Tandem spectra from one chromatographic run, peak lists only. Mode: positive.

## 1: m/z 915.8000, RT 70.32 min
Product m/z	rel. int.
575.6754	22
609.6910	32
623.7338	17
632.7281	18
633.6877	43
635.7084	22
659.7690	19
660.6801	30
661.7306	29
856.1339	38
857.0648	24
857.9795	20
859.8260	31
880.0798	17
883.7817	34
897.1721	65
898.0323	100
898.9250	52

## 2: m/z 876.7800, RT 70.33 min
Product m/z	rel. int.
569.5951	10
575.6317	23
576.6140	33
577.6531	49
578.6404	40
579.7013	24
595.6627	58
597.6132	77
601.7477	14
602.7452	17
603.7090	27
604.6420	31
605.6847	21
621.6319	24
623.6494	54
842.0055	15
859.1608	12
859.9696	100

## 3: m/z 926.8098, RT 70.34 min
Product m/z	rel. int.
465.5594	20
495.5115	30
551.7222	22
579.6869	74
601.6636	43
602.6798	79
603.6661	67
604.7714	23
621.6238	22
625.7062	18
626.6400	27
627.6514	35
628.7667	36
629.7023	31
750.8330	28
908.1239	30
909.0056	93
909.9454	100

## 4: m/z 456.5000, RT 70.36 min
Product m/z	rel. int.
300.3250	27
301.3287	100
302.3321	79
324.9871	4
368.8047	4
426.9735	4

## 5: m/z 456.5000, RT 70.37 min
Product m/z	rel. int.
300.3389	29
301.3301	100
302.3195	93

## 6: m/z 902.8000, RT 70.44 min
Product m/z	rel. int.
564.6582	9
577.6335	8
578.7644	9
595.5853	17
597.5885	40
601.6543	22
602.6353	21
603.6332	30
604.6232	18
605.7198	14
621.5940	88
623.6019	100
625.6752	9
629.6865	8
649.6389	46
867.9948	9
885.0568	11
885.9426	94

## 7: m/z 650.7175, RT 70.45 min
Product m/z	rel. int.
282.3011	6
300.3387	53
323.3450	6
328.3496	6
356.4382	61
368.3821	7
370.3856	22
632.1805	6
632.9030	41
633.7979	100

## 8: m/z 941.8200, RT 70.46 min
Product m/z	rel. int.
573.5087	12
575.6766	8
577.6116	9
658.7681	20
659.7114	46
660.7452	16
684.7574	9
685.8055	15
686.7564	11
688.8245	9
801.0726	11
882.0240	26
883.0134	12
886.0463	12
906.1768	11
923.1843	43
924.1440	100
925.1262	24

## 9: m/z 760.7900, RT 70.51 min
Product m/z	rel. int.
184.0839	100
726.0272	9
742.9625	31
743.9152	79

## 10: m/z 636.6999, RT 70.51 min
Product m/z	rel. int.
575.8616	6
604.8290	8
618.8987	100
619.8701	12

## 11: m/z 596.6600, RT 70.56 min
Product m/z	rel. int.
577.8996	100
578.8528	17

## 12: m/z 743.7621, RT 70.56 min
Product m/z	rel. int.
309.3243	8
323.3905	9
337.2822	6
351.3840	9
365.4308	8
379.4509	6
393.4409	7
407.4621	7
435.4863	6
449.5443	6
491.5893	7
519.6085	7
533.6488	7
575.7009	6
687.8923	6
697.9495	7
707.9487	11
725.9456	100

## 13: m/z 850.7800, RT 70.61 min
Product m/z	rel. int.
538.6769	4
549.6603	29
550.6606	90
551.6438	100
575.6619	6
576.6661	22
577.6552	31
578.6652	27
579.6793	32
603.6974	6
604.6910	27
605.6955	40
833.9282	39

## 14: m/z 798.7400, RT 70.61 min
Product m/z	rel. int.
523.6062	26
524.5983	90
525.5850	100
551.6129	14
552.6228	51
553.6006	66

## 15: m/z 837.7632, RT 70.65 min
Product m/z	rel. int.
499.5609	96
507.5642	45
523.7330	36
525.6583	63
537.7373	46
538.7057	32
543.5998	35
549.7139	39
563.7437	50
564.7032	45
565.6217	60
566.7319	44
577.7036	47
578.7737	42
706.9912	51
778.9313	35
781.8861	100
819.9424	85

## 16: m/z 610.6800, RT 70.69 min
Product m/z	rel. int.
591.9336	47
592.9687	4
610.6727	100

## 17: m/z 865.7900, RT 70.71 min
Product m/z	rel. int.
523.6459	8
549.7912	12
550.7282	9
552.6917	10
565.7988	8
577.7449	10
583.6690	12
585.7848	7
597.6591	8
599.7531	7
609.6067	14
611.6993	7
753.9425	13
806.9041	7
809.8907	100
847.1621	11
848.0131	42
849.0365	11

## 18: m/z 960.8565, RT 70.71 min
Product m/z	rel. int.
529.6672	6
637.5795	6
639.7260	4
661.7786	4
898.4552	6
899.9121	4
902.0421	5
903.0059	4
916.5907	4
925.9513	57
942.1691	6
943.2468	31
944.0677	100

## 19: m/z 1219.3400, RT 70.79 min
Product m/z	rel. int.
296.3307	11
297.3345	11
352.3938	10
353.3971	11
354.3999	5
591.6629	7
592.6663	6
608.6693	37
609.6737	97
610.6772	100
611.6802	33

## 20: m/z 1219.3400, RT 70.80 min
Product m/z	rel. int.
608.9384	37
609.8552	100
610.8070	100
611.7974	36

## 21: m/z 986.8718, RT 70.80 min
Product m/z	rel. int.
370.3279	9
591.6108	8
635.7655	24
663.7798	10
665.9431	11
677.7305	9
685.6096	8
687.7661	11
734.7968	11
910.2742	10
917.1464	10
923.3875	14
927.1091	8
951.1764	13
952.1393	21
968.2377	43
969.2050	85
970.0021	100

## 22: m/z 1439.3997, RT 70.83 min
Product m/z	rel. int.
336.3837	11
752.9796	27
832.1479	14
832.9541	100
835.9052	9
837.8171	18
848.6436	17
865.1714	29
1057.3131	21
1099.9963	13
1102.3196	20
1128.3198	10
1162.1088	26
1173.9976	19
1282.1711	19
1290.1720	11
1396.8575	22
1422.4308	24

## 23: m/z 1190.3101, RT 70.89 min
Product m/z	rel. int.
296.3307	19
297.3337	11
324.3628	8
325.3644	7
352.3940	11
353.3957	10
563.6333	5
580.6383	55
581.6414	99
582.6450	45
591.6625	6
608.6694	46
609.6729	100
610.6766	55

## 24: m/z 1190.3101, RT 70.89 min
Product m/z	rel. int.
580.7814	46
581.7704	89
582.7638	43
608.8318	44
609.8170	100
610.8248	55

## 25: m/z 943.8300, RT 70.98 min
Product m/z	rel. int.
575.6031	36
576.7465	24
577.7649	48
578.6246	19
601.7437	28
603.7346	25
604.6018	23
660.7661	41
661.6597	42
686.6926	25
687.7074	22
689.7394	20
884.0656	32
885.0742	20
901.0609	19
925.2057	34
926.1219	100
927.0801	17

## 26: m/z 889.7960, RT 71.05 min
Product m/z	rel. int.
575.5640	4
576.6461	9
589.6914	47
590.6731	100
591.6762	6
592.6884	10
601.6980	5
602.6323	9
603.7073	19
604.6681	49
618.7180	8
872.1866	6
872.9526	38

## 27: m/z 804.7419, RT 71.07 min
Product m/z	rel. int.
240.2571	11
520.7538	34
521.6290	13
533.7470	9
535.7177	23
538.8243	8
547.6747	37
548.6921	7
609.5945	6
610.9619	25
746.9546	13
760.6790	7
768.9879	8
770.0098	6
771.0765	5
773.0532	11
787.0236	100
787.9634	27

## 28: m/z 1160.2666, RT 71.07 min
Product m/z	rel. int.
296.3307	25
352.3929	9
534.5959	5
552.6069	98
580.6390	6
590.6603	6
608.6689	100

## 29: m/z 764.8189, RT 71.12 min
Product m/z	rel. int.
535.7161	6
536.5990	13
608.7593	7
689.9811	4
711.9885	13
729.9103	61
746.8810	40
747.8824	100

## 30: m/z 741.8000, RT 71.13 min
Product m/z	rel. int.
132.1380	18
133.1410	4
609.6725	38
610.6756	100

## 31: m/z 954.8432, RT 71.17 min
Product m/z	rel. int.
602.6191	7
603.6445	7
604.6681	7
627.6675	8
628.6550	16
629.7487	18
630.6731	18
631.6857	11
653.6785	9
654.6935	27
655.6849	22
656.6923	11
657.7271	9
918.9446	7
919.9393	8
936.2000	6
936.9818	58
937.9692	100

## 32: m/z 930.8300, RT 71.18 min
Product m/z	rel. int.
603.7233	8
604.7452	12
605.6926	17
606.6838	15
607.7791	9
623.6681	27
625.6407	41
627.7122	8
628.7655	11
629.7031	23
630.6663	29
631.6775	23
649.6642	100
651.6650	21
677.7624	12
896.0616	11
913.0819	19
913.9858	98

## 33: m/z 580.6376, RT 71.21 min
Product m/z	rel. int.
296.3693	18
324.4006	20
562.7821	100
563.7868	55

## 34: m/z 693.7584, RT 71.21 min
Product m/z	rel. int.
96.9237	37
171.1131	56
203.1394	55
212.0491	35
253.7601	48
256.2647	35
300.3259	100
301.3285	82
308.6751	36
314.8157	41
356.3885	97
357.3967	58
381.4349	39
434.1724	45
495.3143	43
497.9578	36
507.1147	37

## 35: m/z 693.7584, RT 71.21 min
Product m/z	rel. int.
564.7683	6
608.8904	17
621.7349	4
633.9843	5
637.9236	4
647.0010	6
674.9359	13
675.9716	48
676.9206	100
677.8784	4

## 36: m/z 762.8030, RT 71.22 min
Product m/z	rel. int.
125.0002	5
184.0730	100
185.0766	19
186.0775	7

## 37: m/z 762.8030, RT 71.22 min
Product m/z	rel. int.
184.0693	18
185.1450	7
269.2746	5
381.4303	4
577.5970	16
605.8260	4
649.8695	5
710.0094	7
727.0070	4
727.9281	50
728.8657	4
744.1960	9
744.9949	56
745.9113	100

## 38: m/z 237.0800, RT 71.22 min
Product m/z	rel. int.
116.9679	44
134.9784	6
195.0359	100
237.0829	13

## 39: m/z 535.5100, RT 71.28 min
Product m/z	rel. int.
123.1548	18
137.1321	19
169.2194	14
281.3007	64
289.3451	53
299.3737	21
307.3790	100
516.6524	28

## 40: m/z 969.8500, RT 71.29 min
Product m/z	rel. int.
92.1210	4
95.0860	4
97.1012	5
109.1007	8
184.0732	4
231.2116	5
271.7191	4
339.2873	7
465.4987	4
577.5151	4
585.3910	5
612.1979	5
615.1655	5
687.5928	8
724.6734	4
951.9796	9
954.8797	4
969.8446	100

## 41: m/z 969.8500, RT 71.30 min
Product m/z	rel. int.
577.7583	28
578.7150	17
603.6498	9
627.7210	9
659.6840	7
663.6954	9
686.7664	18
687.7811	23
688.7826	10
712.7325	14
713.7245	10
909.9257	33
911.0355	12
912.1729	10
934.2323	14
951.2250	38
952.1567	100
953.1528	9

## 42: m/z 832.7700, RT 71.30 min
Product m/z	rel. int.
118.0675	9
184.0732	100
187.8812	9
188.1255	7
241.0815	9
267.2680	64
285.8697	8
295.2975	21
323.3309	19
337.3501	8
380.6794	7
402.9224	8
563.3208	8
780.4492	9

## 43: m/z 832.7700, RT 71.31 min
Product m/z	rel. int.
267.2944	19
533.7200	9
534.5897	9
547.6781	17
548.5979	12
561.7078	47
566.9069	17
575.6583	16
576.8057	17
579.6680	9
580.7252	10
772.9601	10
776.8464	10
797.9781	10
800.9883	9
814.3439	25
815.0598	91
815.9155	100

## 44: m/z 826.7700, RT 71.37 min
Product m/z	rel. int.
524.5942	10
525.6075	8
551.6995	25
552.6642	89
553.6411	100
580.6646	7
581.6553	10

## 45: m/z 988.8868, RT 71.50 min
Product m/z	rel. int.
440.4561	24
603.6820	41
605.9763	20
606.6920	26
645.8234	44
704.8503	27
705.7622	69
732.8944	21
899.2338	22
904.2285	19
914.5231	40
929.4694	25
931.9945	23
935.5310	23
942.6311	27
954.2021	41
970.1924	88
972.0748	100

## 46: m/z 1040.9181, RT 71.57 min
Product m/z	rel. int.
323.3365	9
378.2807	16
603.4607	10
785.1101	14
797.6642	12
801.0394	20
815.2400	12
841.9307	17
899.9396	23
921.2052	17
968.2235	17
982.3862	8
995.1750	11
997.1465	16
1005.2502	9
1010.9918	32
1022.3699	47
1023.3896	100

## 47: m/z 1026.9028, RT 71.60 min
Product m/z	rel. int.
563.5803	10
688.6130	10
744.9524	6
754.8879	7
786.9857	7
790.8842	6
827.1823	6
952.2485	6
967.3136	12
969.2839	18
973.0016	7
977.4146	6
981.5659	12
991.0593	11
995.3621	12
1008.3546	16
1009.2577	100
1010.1967	10

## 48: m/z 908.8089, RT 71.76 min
Product m/z	rel. int.
597.7410	6
599.6229	24
600.6520	10
601.6298	8
603.6521	6
623.6349	42
624.6470	21
625.6348	100
626.6460	41
627.6301	26
628.6430	14
651.6307	36
652.6458	20
653.6560	7
891.9979	6

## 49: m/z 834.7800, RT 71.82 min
Product m/z	rel. int.
535.8177	16
537.6512	14
549.6965	61
550.6871	44
551.7148	25
561.7471	17
565.8735	23
566.8661	34
576.7988	32
577.7479	100
578.7747	13
589.7352	21
594.8889	17
747.0165	15
800.1530	16
816.0372	19
817.0438	67
818.0076	68

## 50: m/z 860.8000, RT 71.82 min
Product m/z	rel. int.
97.1004	20
102.9660	19
148.8259	21
173.0878	19
184.0740	100
263.8943	23
271.1719	24
281.3060	18
361.0558	23
396.7295	19
417.4066	20
435.8795	24
491.9456	20
693.1559	26
787.0019	20
800.8137	26
816.0905	23

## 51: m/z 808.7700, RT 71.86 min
Product m/z	rel. int.
535.7393	9
537.5619	5
563.6876	9
749.7284	19
753.8394	6
773.1106	7
774.0533	10
791.0043	100
792.0035	17

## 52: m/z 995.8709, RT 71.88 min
Product m/z	rel. int.
640.8888	5
644.7228	8
713.9297	8
855.2521	6
869.9404	4
898.1080	5
906.0275	4
922.0646	8
923.4583	5
935.9591	16
937.0487	7
938.0277	8
939.0679	4
960.3243	7
975.5780	6
977.2299	10
978.1987	100
979.0868	32

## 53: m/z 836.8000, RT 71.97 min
Product m/z	rel. int.
509.5890	32
535.6754	100
536.5933	32
537.6666	44
549.6031	29
552.7388	12
555.6368	14
562.8290	41
563.7092	57
564.6078	15
565.6320	13
577.8457	15
583.6619	20
591.6947	13
773.9844	15
777.7039	26
818.8821	53
820.0035	96

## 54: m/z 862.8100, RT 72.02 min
Product m/z	rel. int.
94.9401	33
184.0737	79
220.0853	39
242.8044	44
260.2836	38
260.7433	40
267.2687	100
323.3324	44
416.8985	41
451.9514	44
460.3287	36
702.5227	37
818.4419	41

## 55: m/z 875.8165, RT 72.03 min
Product m/z	rel. int.
561.8016	23
575.6560	36
576.7660	89
577.8011	29
578.7257	37
590.7784	25
591.7659	16
602.8275	33
603.8600	51
604.6363	33
690.9115	34
759.4413	17
815.1606	23
832.1260	16
834.1841	25
857.5747	53
858.2991	100
859.1500	76

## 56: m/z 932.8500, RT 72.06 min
Product m/z	rel. int.
603.6446	19
604.6666	58
605.6462	53
606.6625	4
607.6793	6
608.7693	6
627.6191	4
631.6952	30
632.7068	99
633.7957	100
649.6855	5
915.0070	11
915.9863	44

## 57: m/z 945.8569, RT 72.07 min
Product m/z	rel. int.
605.8267	6
606.7815	9
607.7372	10
618.7149	6
619.8458	9
630.8198	7
631.6332	7
642.8577	8
643.8024	12
644.7338	18
645.7242	19
646.7123	24
648.8014	6
672.7712	6
911.1492	12
927.1661	9
928.1775	40
929.0780	100

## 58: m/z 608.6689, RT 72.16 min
Product m/z	rel. int.
296.3645	22
590.8134	100
591.8069	40

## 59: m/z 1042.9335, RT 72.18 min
Product m/z	rel. int.
304.2849	11
437.5314	12
776.9175	16
803.8356	16
909.2410	16
924.9183	14
979.2250	12
980.3457	20
983.2213	15
984.6102	19
987.2340	16
999.9899	13
1007.2452	43
1011.3809	13
1013.0566	16
1024.3625	30
1025.2262	89
1026.1316	100

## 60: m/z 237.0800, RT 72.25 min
Product m/z	rel. int.
116.9679	41
134.9784	5
195.0359	100
237.0828	12

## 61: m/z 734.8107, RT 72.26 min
Product m/z	rel. int.
356.4266	9
716.0748	5
717.7594	100

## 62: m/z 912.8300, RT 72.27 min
Product m/z	rel. int.
561.6831	10
589.7487	18
600.6166	5
601.7013	10
604.6588	5
607.7273	6
613.6945	13
626.6116	22
627.7031	59
628.6529	83
629.6579	84
630.6624	17
641.7861	5
654.7184	13
655.7162	24
894.1134	16
895.1113	31
896.0082	100

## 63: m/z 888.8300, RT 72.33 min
Product m/z	rel. int.
530.6722	5
564.6971	9
565.6853	5
577.7103	10
578.6926	8
580.7155	5
589.7236	8
603.6720	64
604.6915	100
605.6825	68
606.6963	63
631.6727	7
632.7249	21
832.0894	5
854.0718	5
870.0526	8
871.0613	44
872.0123	56

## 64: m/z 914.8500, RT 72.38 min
Product m/z	rel. int.
555.6357	14
556.6124	13
563.7329	6
573.7258	10
574.6492	9
601.6624	7
602.6193	6
603.6494	22
606.7345	7
629.6845	97
630.6865	100
631.6988	16
632.7430	18
657.6221	25
658.7235	22
896.1522	38
897.0286	70
898.0153	33

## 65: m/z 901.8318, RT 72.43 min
Product m/z	rel. int.
577.6404	18
578.6987	10
602.6730	15
603.6349	19
604.5758	16
605.6846	12
616.7260	11
617.6110	19
619.6516	15
631.7578	14
644.6692	11
645.7814	21
841.8473	13
845.0618	10
846.0162	14
883.1896	52
884.0280	100
884.9354	63

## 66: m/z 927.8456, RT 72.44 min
Product m/z	rel. int.
603.7023	12
604.6449	5
617.7919	5
628.7463	6
631.7812	5
643.8192	6
645.8325	22
657.9240	4
673.8798	5
868.0787	10
870.9313	5
881.2609	4
882.0967	19
892.1187	10
896.2271	12
909.1301	25
910.1012	100
910.9913	28

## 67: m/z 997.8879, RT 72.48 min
Product m/z	rel. int.
603.6858	6
642.7701	5
679.0476	8
698.9757	8
745.8088	23
746.8053	16
882.3633	7
898.2045	5
924.0957	9
938.2130	15
940.2045	14
941.2389	7
956.2168	6
966.2402	9
977.9659	8
979.5052	30
980.1814	100
981.1119	44

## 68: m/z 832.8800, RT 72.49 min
Product m/z	rel. int.
759.0254	4
779.9572	9
797.1398	4
797.9800	100
814.9933	18
815.9873	26

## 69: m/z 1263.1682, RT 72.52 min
Product m/z	rel. int.
561.6639	39
580.0438	25
650.7225	100
702.7318	69
738.7351	15
801.8160	22
910.2119	62
952.9125	61
995.3141	27
1007.6660	58
1093.2590	15
1141.9047	48
1203.7095	42
1204.5138	33
1221.9644	12
1233.6748	73
1245.4137	83
1252.9185	68

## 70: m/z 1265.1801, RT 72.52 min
Product m/z	rel. int.
474.8892	21
562.4858	17
638.9519	19
639.7289	15
651.6896	18
652.6726	100
671.4634	21
680.7778	21
689.0183	52
704.8309	44
896.8855	41
955.4534	20
981.2968	22
1191.5869	21
1207.1680	31
1234.2203	57
1250.3287	32
1255.8458	84

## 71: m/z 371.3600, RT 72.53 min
Product m/z	rel. int.
136.0876	42
161.1692	34
162.1273	41
176.1702	37
190.1866	40
205.2326	49
216.1589	59
217.2126	50
234.1931	43
244.2209	95
245.1848	100
258.2389	71
259.3160	85
260.2382	42
261.3008	72
275.2865	46
288.3488	49
329.1087	48

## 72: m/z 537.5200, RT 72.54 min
Product m/z	rel. int.
113.1406	5
123.1335	6
127.1119	8
141.0657	10
155.1859	10
169.1588	10
225.1982	22
239.1805	14
263.2667	20
281.2070	66
282.2285	47
283.3132	9
297.2970	25
309.3864	4
479.1799	5
504.1938	32
518.8622	11
520.1014	100

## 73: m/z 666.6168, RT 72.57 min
Product m/z	rel. int.
184.1006	7
369.4012	100
590.7593	6
606.7515	16
608.6450	7
630.7755	8
631.6482	5
647.9186	37
648.7469	99
649.7577	16

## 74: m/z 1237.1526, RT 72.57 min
Product m/z	rel. int.
373.7697	24
483.4802	17
587.5812	14
608.5579	7
650.5521	24
928.8623	22
967.4021	8
1041.3899	11
1079.0898	15
1149.5803	33
1174.4498	11
1175.5601	30
1195.2552	12
1201.1432	11
1202.3267	35
1218.0870	7
1219.6844	100
1220.4344	16

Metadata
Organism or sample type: Homo sapiens
MS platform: LTQ Orbitrap Velos
Time: 0 h
Material: primary human airway epithelial cells
Treatment: icMERS-CoV infection
Method: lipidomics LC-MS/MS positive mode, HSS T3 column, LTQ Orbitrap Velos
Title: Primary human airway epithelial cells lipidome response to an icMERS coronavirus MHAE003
